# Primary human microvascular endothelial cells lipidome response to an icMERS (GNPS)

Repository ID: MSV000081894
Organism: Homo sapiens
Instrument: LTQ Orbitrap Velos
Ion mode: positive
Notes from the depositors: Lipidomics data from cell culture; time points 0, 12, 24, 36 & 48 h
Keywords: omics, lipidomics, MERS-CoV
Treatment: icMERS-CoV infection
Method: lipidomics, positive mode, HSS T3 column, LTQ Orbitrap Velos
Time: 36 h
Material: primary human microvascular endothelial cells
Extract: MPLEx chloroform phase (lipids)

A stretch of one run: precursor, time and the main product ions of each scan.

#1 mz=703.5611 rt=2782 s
184.051:100.00%
185.037:27.20%
186.025:15.05%
645.562:2.42%
683.723:2.44%
685.574:19.45%
686.572:2.24%

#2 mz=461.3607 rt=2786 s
83.063:14.06%
99.105:29.47%
120.980:13.82%
149.029:15.38%
155.138:32.81%
167.033:15.32%
191.081:22.75%
209.067:23.72%
219.110:5.09%
289.118:39.94%
293.260:2.78%
303.136:25.22%
307.212:100.00%
307.958:2.55%
321.210:78.42%
335.395:2.91%
405.401:15.49%
425.511:4.03%
433.385:3.39%
443.360:48.49%
444.458:14.58%
453.149:2.85%

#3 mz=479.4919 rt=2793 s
122.996:3.18%
140.127:100.00%
141.095:6.88%
151.100:3.57%
165.211:2.44%
191.113:2.43%
197.174:2.57%
209.063:2.37%
321.259:2.99%
351.426:2.65%
405.477:11.32%
406.500:3.57%
419.413:4.42%
421.472:2.45%
423.371:20.48%
424.338:4.83%
433.451:17.14%
434.449:16.67%
443.497:6.52%
447.483:2.67%
461.439:96.89%
462.387:85.25%

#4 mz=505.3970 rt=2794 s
167.180:2.58%
193.150:3.85%
205.175:5.61%
257.116:3.63%
292.974:4.79%
351.235:2.47%
363.384:2.91%
379.297:5.23%
391.386:7.86%
393.428:6.54%
394.413:3.31%
397.208:3.71%
423.416:3.16%
447.410:10.77%
449.265:15.17%
459.555:4.95%
469.388:9.66%
470.516:5.12%
477.581:4.10%
486.489:4.16%
487.451:100.00%
488.518:9.44%

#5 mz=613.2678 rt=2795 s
239.242:29.49%
340.034:15.59%
557.491:3.75%
594.846:7.10%
596.168:100.00%

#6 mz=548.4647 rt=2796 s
135.140:3.28%
205.205:4.49%
210.218:15.59%
211.239:12.66%
227.252:4.95%
300.368:7.95%
313.231:6.17%
457.382:15.92%
458.236:3.97%
473.257:7.26%
474.517:4.90%
488.551:7.75%
489.505:5.34%
490.664:5.70%
493.202:76.71%
502.476:9.17%
512.597:8.51%
513.482:4.22%
520.682:5.52%
530.524:100.00%
531.517:63.28%
532.596:4.86%

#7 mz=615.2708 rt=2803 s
209.120:2.27%
240.304:10.27%
241.199:2.07%
341.045:4.60%
342.015:9.42%
345.928:2.19%
502.452:2.59%
540.467:2.36%
557.536:3.29%
559.382:7.15%
569.458:2.90%
589.713:5.01%
596.652:6.15%
597.611:33.50%
598.319:100.00%
606.989:5.61%

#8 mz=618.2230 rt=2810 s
271.236:12.17%
279.251:9.23%
308.355:8.16%
361.319:11.38%
425.291:13.16%
474.530:7.90%
506.449:10.95%
507.205:8.67%
543.513:13.75%
544.426:10.10%
557.673:9.09%
559.827:18.48%
562.528:10.10%
573.550:16.21%
575.677:8.72%
581.612:13.78%
582.668:22.82%
583.490:16.42%
590.721:9.74%
599.724:100.00%
600.623:91.70%
601.407:62.31%

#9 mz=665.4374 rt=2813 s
541.590:15.75%
553.455:3.85%
591.406:9.83%
607.443:4.57%
608.731:4.54%
609.452:44.04%
647.475:100.00%

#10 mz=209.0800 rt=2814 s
139.182:7.93%
149.016:90.77%
167.008:55.66%
191.079:100.00%

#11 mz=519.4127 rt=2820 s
151.129:6.47%
179.178:3.83%
191.155:2.01%
251.261:2.87%
293.167:2.08%
363.267:2.49%
389.393:2.03%
407.494:4.84%
419.312:4.03%
445.498:2.62%
459.506:2.39%
461.491:2.51%
462.725:2.13%
463.332:29.88%
473.723:2.95%
474.514:2.85%
483.549:9.52%
501.531:100.00%
502.530:5.59%

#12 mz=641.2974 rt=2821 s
227.108:3.08%
228.239:2.10%
267.185:13.82%
328.401:7.75%
339.945:8.16%
355.197:4.03%
500.578:2.01%
517.531:2.73%
529.385:5.72%
553.532:2.17%
565.543:2.36%
583.523:2.41%
585.394:100.00%
606.691:2.59%
622.846:3.28%
623.656:26.39%
624.431:18.43%
629.864:2.32%

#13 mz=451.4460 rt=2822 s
99.094:9.99%
111.118:5.00%
123.098:10.42%
125.108:9.15%
137.146:5.99%
139.165:5.07%
140.173:10.97%
151.172:16.28%
153.119:3.77%
165.172:8.34%
179.207:4.96%
191.241:3.71%
193.183:10.31%
291.339:3.99%
309.322:4.00%
349.353:3.64%
391.409:5.59%
393.484:4.28%
395.273:5.49%
415.417:18.64%
433.420:100.00%
434.440:5.05%

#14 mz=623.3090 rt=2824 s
249.259:2.66%
267.204:43.16%
322.005:29.96%
567.371:13.67%
604.659:4.92%
606.249:100.00%

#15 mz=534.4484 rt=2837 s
123.133:3.61%
199.132:3.95%
205.185:3.63%
280.266:5.54%
377.349:4.48%
404.434:3.38%
420.434:3.09%
422.437:5.48%
423.458:9.14%
458.356:5.40%
460.320:2.97%
464.931:3.83%
474.497:18.70%
476.532:11.76%
477.514:5.77%
479.363:21.81%
489.539:2.91%
490.534:3.23%
491.467:3.52%
499.296:5.06%
516.525:100.00%
517.465:50.73%

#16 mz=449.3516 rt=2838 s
86.098:16.08%
99.137:22.09%
100.113:12.56%
109.130:2.75%
123.134:4.62%
141.130:88.28%
142.128:66.99%
143.140:16.36%
148.998:6.13%
150.038:6.59%
151.146:6.09%
289.162:36.13%
290.209:90.82%
291.167:100.00%
305.327:2.84%
307.148:7.03%
308.249:23.49%
309.251:26.22%
389.433:2.83%
391.425:14.61%
413.436:5.91%
431.453:42.09%

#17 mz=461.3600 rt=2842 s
83.099:15.22%
85.103:51.66%
99.112:56.64%
113.096:3.96%
120.924:2.45%
141.131:100.00%
149.039:12.66%
155.100:54.00%
166.999:7.16%
191.066:5.44%
209.124:4.62%
289.083:83.69%
303.205:62.35%
307.171:74.85%
321.199:77.39%
443.464:7.93%

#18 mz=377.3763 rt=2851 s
95.085:12.43%
97.064:6.47%
97.101:13.28%
107.085:5.96%
109.101:23.37%
111.116:12.71%
121.101:11.27%
123.116:27.25%
125.096:12.10%
125.132:5.48%
135.116:6.82%
137.132:11.93%
139.111:4.45%
149.132:12.49%
151.148:6.31%
163.148:6.76%
165.163:2.82%
167.142:21.95%
177.163:6.11%
191.179:15.48%
359.366:9.01%
377.379:100.00%

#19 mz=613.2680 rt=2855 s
239.213:35.50%
340.009:15.99%
594.334:2.88%
596.224:100.00%

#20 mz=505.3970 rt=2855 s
123.105:9.19%
152.901:5.34%
165.200:4.20%
193.178:4.62%
199.222:6.41%
255.205:4.01%
277.302:8.49%
284.125:5.01%
379.335:5.82%
389.440:6.89%
392.454:5.67%
427.435:5.58%
429.402:4.62%
447.384:9.00%
449.328:9.69%
460.846:4.95%
463.480:5.61%
469.480:15.20%
477.515:9.81%
487.508:100.00%
488.408:17.10%
496.912:8.45%

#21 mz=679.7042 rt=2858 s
123.116:4.67%
124.999:3.64%
140.143:5.75%
184.073:66.85%
185.076:13.51%
186.077:3.28%
258.169:2.17%
283.262:5.06%
340.355:100.00%
366.336:3.27%
423.320:6.10%
540.420:2.14%

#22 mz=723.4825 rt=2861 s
133.085:2.11%
146.981:10.51%
184.073:37.87%
185.076:9.38%
186.077:3.23%
309.278:5.11%
340.321:2.28%
362.257:4.15%
363.246:2.64%
364.259:2.35%
540.473:100.00%
664.464:40.82%

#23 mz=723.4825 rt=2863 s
183.983:4.58%
362.230:9.14%
363.181:6.38%
364.201:3.29%
540.515:3.71%
664.493:100.00%
665.550:4.74%
705.387:8.51%
706.461:9.47%

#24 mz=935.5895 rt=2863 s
99.904:6.94%
108.971:5.37%
113.919:6.15%
133.085:13.35%
170.991:6.22%
172.157:5.76%
191.876:6.12%
213.758:5.57%
281.246:25.24%
282.816:5.74%
283.018:100.00%
284.024:7.70%
286.988:22.06%
309.278:53.27%
444.480:5.68%
479.501:5.71%
483.675:5.93%
635.734:5.84%
653.543:17.69%
815.620:7.59%
873.755:5.88%
897.965:6.65%

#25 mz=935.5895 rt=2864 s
227.207:4.54%
281.257:16.72%
283.047:40.60%
287.070:5.78%
307.361:7.26%
309.338:24.61%
437.655:4.82%
489.477:3.89%
630.754:6.51%
651.841:5.39%
653.673:9.26%
675.579:100.00%
676.651:29.30%
788.059:5.19%
816.865:6.48%
848.820:5.44%
900.495:8.72%
905.000:8.42%
906.104:25.24%
917.581:6.72%
918.245:7.84%
918.860:4.51%

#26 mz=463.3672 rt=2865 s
99.059:30.47%
123.134:14.50%
141.154:37.04%
142.161:28.91%
155.129:19.24%
193.164:10.11%
289.227:13.82%
290.167:36.18%
291.132:28.34%
295.162:16.33%
303.101:11.54%
304.156:24.84%
305.179:32.23%
308.204:16.75%
309.212:26.12%
322.221:14.42%
323.214:15.80%
351.113:50.24%
407.290:20.28%
444.773:12.87%
445.425:100.00%
446.389:14.23%

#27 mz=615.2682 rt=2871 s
239.268:26.34%
339.949:5.52%
341.122:4.18%
342.018:14.53%
471.965:2.09%
595.284:2.45%
597.354:28.52%
598.290:100.00%
607.060:7.89%

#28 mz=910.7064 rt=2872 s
95.085:2.68%
133.085:6.65%
184.073:6.81%
227.200:5.01%
255.231:18.15%
265.008:4.10%
283.018:100.00%
283.262:28.27%
284.021:15.95%
311.293:16.58%
341.304:5.51%
342.307:4.61%
627.526:2.06%
628.535:10.58%
649.526:2.35%
650.518:12.30%
668.525:2.30%

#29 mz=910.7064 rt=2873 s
255.176:14.44%
283.076:56.88%
284.066:7.24%
311.283:18.14%
605.611:2.39%
626.124:2.82%
627.600:2.84%
628.697:7.98%
629.631:7.81%
649.555:19.24%
650.572:100.00%
651.573:68.99%
667.667:2.14%
669.703:4.44%
787.575:2.08%
874.909:2.42%
880.601:16.70%
881.376:4.08%
892.748:5.03%
893.645:15.92%
894.338:8.24%
901.933:4.84%

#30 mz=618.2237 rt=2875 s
265.249:8.36%
291.205:6.03%
308.351:5.09%
317.362:5.61%
341.330:13.06%
477.516:5.04%
506.516:9.96%
520.624:5.24%
544.473:4.40%
557.640:5.63%
559.609:8.45%
560.557:9.48%
561.441:7.09%
562.328:6.33%
571.534:4.50%
573.201:8.88%
575.636:4.47%
582.585:6.03%
589.531:6.98%
599.524:100.00%
600.517:67.90%
601.386:30.95%

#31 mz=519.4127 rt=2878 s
123.146:4.77%
151.164:3.61%
193.124:5.80%
207.228:3.25%
249.265:2.58%
299.117:3.09%
359.424:2.95%
363.364:4.54%
377.464:3.19%
391.427:2.47%
406.800:2.73%
407.432:4.07%
419.277:5.96%
443.462:2.37%
459.655:6.10%
461.284:5.94%
463.265:40.80%
473.466:3.61%
475.417:2.90%
483.484:6.46%
501.457:100.00%
502.462:4.08%

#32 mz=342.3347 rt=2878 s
282.315:100.00%

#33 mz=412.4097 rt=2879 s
109.136:2.08%
123.090:9.69%
146.085:2.13%
167.119:12.05%
191.222:2.72%
255.239:2.73%
286.316:2.38%
301.221:7.21%
326.356:2.76%
342.281:3.55%
352.301:7.78%
356.412:5.37%
359.317:7.46%
366.415:6.52%
367.395:3.11%
377.367:95.95%
378.122:3.90%
382.432:2.95%
384.469:2.38%
394.393:100.00%
395.348:62.26%

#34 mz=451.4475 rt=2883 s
95.129:3.12%
99.131:3.60%
109.098:9.33%
111.110:6.73%
123.101:14.20%
125.142:9.14%
139.061:6.65%
151.137:20.32%
153.139:4.95%
165.116:8.04%
179.217:5.36%
191.234:4.43%
193.195:13.38%
207.186:5.39%
225.171:2.72%
233.246:3.17%
275.327:3.54%
309.294:5.27%
395.307:4.58%
409.352:3.07%
433.496:100.00%
434.528:3.91%

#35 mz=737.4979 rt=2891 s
155.010:2.56%
184.073:22.31%
185.076:3.20%
199.168:6.21%
227.200:100.00%
228.203:40.48%
255.231:91.31%
256.234:51.32%
283.261:6.21%
284.267:2.26%
309.278:3.52%

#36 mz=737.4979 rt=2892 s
184.048:8.81%
227.191:88.13%
228.200:18.19%
255.243:100.00%
256.307:28.20%
283.236:9.36%
475.370:6.51%
552.643:10.58%
596.655:6.84%
661.706:4.24%
679.648:2.71%
719.698:9.53%
720.657:5.61%

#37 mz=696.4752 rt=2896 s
184.073:17.29%
283.262:13.28%
309.280:10.61%
311.291:12.46%
363.169:12.17%
480.235:15.82%
495.263:18.21%
510.247:15.64%
511.256:16.03%
527.254:38.75%
528.256:100.00%
536.299:45.31%
537.306:11.30%
566.313:9.90%
567.321:33.45%
583.314:23.79%
584.319:84.38%
592.363:52.54%
623.381:16.52%
640.387:22.60%
648.422:37.55%
660.638:16.86%

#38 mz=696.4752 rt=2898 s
639.403:2.99%
640.403:21.00%
648.439:31.64%
678.862:11.35%
679.508:100.00%

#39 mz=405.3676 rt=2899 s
247.231:2.12%
293.247:100.00%
294.232:11.68%
387.406:17.21%

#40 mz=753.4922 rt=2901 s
95.085:7.45%
99.858:4.05%
133.873:4.39%
146.981:100.00%
184.073:78.66%
185.076:9.93%
227.199:8.36%
309.277:10.66%
312.282:5.02%
336.808:5.91%
388.793:6.46%
399.368:5.09%
465.700:5.14%
488.446:5.13%
547.467:21.30%
548.474:33.72%
569.454:21.33%
570.456:57.03%
583.095:5.86%
592.387:5.76%
652.874:5.49%

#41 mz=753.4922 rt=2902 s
227.159:3.53%
309.367:2.45%
379.344:8.09%
384.348:4.67%
389.321:2.37%
392.439:3.12%
393.335:2.85%
569.497:4.68%
570.593:18.73%
612.506:6.27%
623.517:2.10%
647.522:3.39%
659.289:2.43%
677.539:4.02%
682.568:2.57%
693.438:39.50%
694.469:100.00%
695.550:6.22%
706.524:4.46%
717.566:2.78%
735.608:13.07%
736.458:19.78%

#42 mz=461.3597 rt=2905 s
83.111:6.40%
85.121:36.18%
97.134:2.61%
99.136:42.04%
141.142:76.42%
149.035:7.92%
155.127:56.88%
167.059:2.56%
289.090:100.00%
303.125:69.63%
307.175:32.23%
321.206:24.62%
443.433:3.56%

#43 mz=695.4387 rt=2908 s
184.073:73.73%
185.076:25.85%
186.077:22.02%
363.169:15.21%
403.201:14.71%
419.233:9.21%
439.200:12.24%
453.181:9.42%
459.266:16.13%
471.191:13.50%
479.233:24.33%
480.239:19.14%
493.247:6.03%
495.267:9.76%
509.241:10.58%
527.253:100.00%
535.294:49.88%
536.303:15.86%
583.316:40.23%
591.358:36.33%
639.378:8.73%
647.420:21.77%

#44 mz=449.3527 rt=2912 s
99.139:22.97%
100.137:9.82%
109.135:5.68%
123.161:8.40%
141.134:93.51%
142.151:72.07%
149.115:12.52%
150.023:6.97%
151.043:6.84%
288.303:4.88%
289.281:36.87%
290.194:89.84%
291.187:100.00%
305.309:4.98%
307.214:9.17%
308.227:21.79%
309.225:33.11%
375.452:2.98%
391.423:18.99%
393.362:3.14%
413.481:7.65%
431.479:84.42%

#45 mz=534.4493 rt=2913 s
227.163:10.29%
228.210:5.44%
275.264:5.71%
276.282:5.09%
294.323:4.52%
347.324:17.57%
348.224:18.42%
352.411:4.57%
423.223:4.35%
447.424:6.07%
471.567:4.27%
476.443:7.01%
478.491:10.51%
479.286:67.34%
488.593:5.01%
489.511:4.96%
498.534:13.10%
499.256:5.58%
515.708:6.81%
516.509:100.00%
517.522:37.20%
525.886:10.44%

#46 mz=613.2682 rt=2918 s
239.224:32.23%
340.003:17.74%
594.202:3.33%
594.886:3.53%
596.124:100.00%

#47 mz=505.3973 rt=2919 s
189.188:3.62%
197.855:4.06%
277.312:3.75%
279.190:3.41%
305.197:4.11%
306.349:4.24%
359.378:3.56%
377.397:3.53%
393.340:8.09%
421.458:3.79%
429.382:5.35%
433.510:3.51%
446.378:4.01%
447.304:10.89%
448.237:9.58%
449.266:32.84%
459.513:13.59%
469.520:5.78%
475.427:3.32%
487.547:100.00%
488.759:4.02%
497.104:8.86%

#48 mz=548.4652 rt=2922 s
152.152:3.89%
199.217:6.26%
205.158:5.33%
225.189:13.12%
227.166:11.90%
255.319:3.94%
282.139:4.24%
377.373:10.71%
415.442:4.79%
437.159:5.87%
457.408:17.64%
461.450:5.84%
475.774:4.28%
490.570:6.71%
493.238:71.78%
502.530:6.65%
512.612:12.21%
513.423:6.09%
529.602:4.81%
530.579:100.00%
531.511:47.88%
540.017:3.90%

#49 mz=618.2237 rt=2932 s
240.210:5.23%
265.313:5.60%
279.313:5.31%
309.313:10.72%
342.240:5.64%
377.437:4.99%
503.516:5.55%
504.403:7.78%
541.548:4.93%
544.472:6.47%
557.459:8.06%
558.519:22.73%
559.452:20.46%
560.455:21.17%
561.481:16.84%
573.530:8.55%
581.671:12.30%
582.635:5.78%
599.566:100.00%
600.561:70.94%
601.437:22.12%
610.245:5.97%

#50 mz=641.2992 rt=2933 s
328.272:7.69%
339.993:11.93%
341.230:4.66%
513.127:6.16%
525.479:4.95%
529.207:19.56%
529.826:3.98%
538.609:4.65%
539.648:4.30%
565.575:5.78%
567.576:3.50%
578.561:2.80%
581.526:5.55%
583.595:9.10%
584.669:10.03%
585.462:100.00%
586.570:2.78%
596.578:5.43%
622.815:6.88%
623.678:58.54%
624.445:43.60%
630.000:9.16%

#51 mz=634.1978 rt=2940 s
227.148:26.33%
283.318:5.52%
377.201:34.48%
465.347:6.07%
466.397:4.08%
489.396:4.64%
493.478:4.67%
504.328:4.43%
517.494:4.24%
518.626:3.79%
521.474:7.55%
522.439:6.44%
534.494:5.10%
574.574:21.44%
575.570:9.07%
576.731:7.85%
577.552:9.66%
578.449:25.77%
599.471:3.81%
615.602:17.18%
616.588:62.12%
617.438:100.00%

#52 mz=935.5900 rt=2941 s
104.990:4.09%
130.058:4.14%
133.084:4.71%
152.007:3.50%
175.919:4.26%
196.789:3.97%
218.049:5.06%
224.740:4.10%
273.802:3.74%
281.247:10.24%
283.018:100.00%
286.989:10.30%
309.278:22.33%
482.812:3.73%
625.360:4.97%
653.548:21.61%
675.526:16.10%
716.627:4.53%
745.606:3.72%

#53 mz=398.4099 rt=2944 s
81.047:3.40%
110.148:2.49%
127.139:15.72%
128.127:12.50%
145.050:4.32%
146.110:2.86%
216.257:2.68%
268.313:4.26%
272.202:3.49%
298.260:4.52%
299.151:35.30%
300.375:6.57%
310.381:2.37%
325.305:2.57%
338.368:4.54%
342.377:8.21%
343.224:2.29%
352.371:2.80%
354.439:17.29%
371.426:5.63%
380.442:100.00%
381.444:27.92%

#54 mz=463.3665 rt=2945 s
85.060:18.82%
99.099:27.78%
100.140:12.16%
123.104:10.49%
141.158:37.89%
142.180:26.61%
155.118:30.83%
156.153:21.74%
289.155:16.80%
290.208:43.04%
291.140:43.02%
303.268:12.19%
304.211:28.15%
305.177:38.84%
308.242:19.54%
309.322:16.16%
322.251:13.05%
323.302:14.31%
405.480:10.24%
407.468:10.05%
445.445:100.00%
446.328:30.74%

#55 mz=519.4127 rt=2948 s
123.130:4.09%
137.173:2.27%
149.147:3.57%
151.169:4.63%
235.239:2.45%
238.187:2.66%
289.281:2.77%
349.332:4.24%
379.278:2.65%
403.458:2.71%
419.359:2.58%
459.300:4.80%
461.564:7.24%
463.404:11.27%
473.549:2.29%
475.650:3.69%
477.474:8.40%
483.522:7.93%
484.424:3.56%
491.601:2.77%
501.537:100.00%
502.457:11.18%

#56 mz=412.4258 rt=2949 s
123.163:2.28%
301.213:8.20%
342.293:6.81%
352.308:5.27%
356.372:7.38%
359.402:2.33%
367.435:4.37%
377.303:21.85%
382.439:2.28%
394.460:100.00%
395.369:32.50%

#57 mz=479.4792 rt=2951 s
109.103:50.54%
111.107:38.77%
123.071:46.80%
125.148:41.97%
137.132:32.52%
139.185:22.27%
151.173:64.94%
153.173:15.00%
165.174:34.23%
179.189:21.07%
191.166:20.40%
193.164:64.99%
207.236:18.59%
233.197:16.48%
317.333:9.67%
319.378:9.53%
419.369:14.54%
423.369:22.17%
434.442:14.86%
443.486:44.85%
461.519:100.00%
462.536:13.46%

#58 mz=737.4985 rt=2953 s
184.119:12.44%
255.265:12.08%
263.331:5.91%
309.302:11.47%
311.353:14.87%
475.314:11.83%
482.285:14.04%
483.396:26.00%
552.504:100.00%
589.470:6.18%
595.578:6.68%
596.393:37.23%
639.426:9.37%
661.523:53.71%
663.554:6.10%
678.565:64.89%
679.480:19.29%
681.621:8.12%
718.599:7.43%
719.515:36.30%
720.605:21.51%
729.104:8.56%

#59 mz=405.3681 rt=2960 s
247.284:2.03%
293.233:100.00%
294.223:8.14%
387.370:13.98%

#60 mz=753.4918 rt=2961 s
90.055:2.28%
109.109:2.28%
124.999:3.55%
146.981:47.49%
177.219:2.23%
184.073:100.00%
185.077:10.50%
222.873:2.38%
328.024:2.51%
360.787:2.19%
400.377:2.63%
472.038:2.31%
497.999:2.22%
543.228:2.23%
547.472:7.85%
548.471:13.67%
569.452:14.65%
570.454:27.56%
589.804:2.23%
598.892:2.25%
671.043:2.24%
694.444:5.86%
